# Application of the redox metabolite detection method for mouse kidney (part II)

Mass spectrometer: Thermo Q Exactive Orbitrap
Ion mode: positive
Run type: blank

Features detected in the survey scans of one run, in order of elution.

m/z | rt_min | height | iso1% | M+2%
476.394 | 8.11 | 2.7e4 | - | -
400.254 | 8.11 | 2.3e4 | - | -
384.884 | 8.11 | 2.2e4 | - | -
100.039 | 8.13 | 3.4e4 | - | -
326.146 | 8.13 | 2.5e4 | - | -
628.550 | 8.16 | 2.3e4 | - | -
243.936 | 8.16 | 2.1e4 | - | -
74.060 | 8.18 | 2.0e4 | - | -
234.134 | 8.21 | 3.2e4 | - | -
312.228 | 8.21 | 2.8e4 | - | -
358.201 | 8.21 | 2.7e4 | - | -
305.251 | 8.21 | 2.1e4 | - | -
264.159 | 8.21 | 2.1e4 | - | -
183.160 | 8.23 | 3.4e4 | - | -
518.900 | 8.23 | 3.0e4 | - | -
439.220 | 8.23 | 2.7e4 | - | -
509.323 | 8.23 | 2.4e4 | - | -
142.134 | 8.23 | 2.4e4 | - | -
208.169 | 8.23 | 2.1e4 | - | -
360.977 | 8.23 | 2.0e4 | - | -
447.396 | 8.26 | 3.0e4 | - | -
153.138 | 8.26 | 2.9e4 | - | -
344.227 | 8.26 | 2.6e4 | - | -
326.881 | 8.26 | 2.5e4 | - | -
164.067 | 8.26 | 2.3e4 | - | -
475.318 | 8.26 | 2.2e4 | - | -
123.964 | 8.26 | 2.1e4 | - | -
165.091 | 8.28 | 2.9e4 | - | -
115.112 | 8.28 | 2.4e4 | - | -
130.050 | 8.31 | 3.0e4 | - | -
550.217 | 8.31 | 2.6e4 | - | -
539.163 | 8.31 | 2.6e4 | - | -
303.902 | 8.31 | 2.3e4 | - | -
512.415 | 8.33 | 2.4e4 | - | -
112.112 | 8.33 | 2.1e4 | - | -
107.070 | 8.36 | 2.1e4 | - | -
241.191 | 8.38 | 2.3e4 | - | -
165.113 | 8.41 | 3.1e4 | - | -
121.101 | 8.41 | 2.9e4 | - | -
421.873 | 8.41 | 2.6e4 | - | -
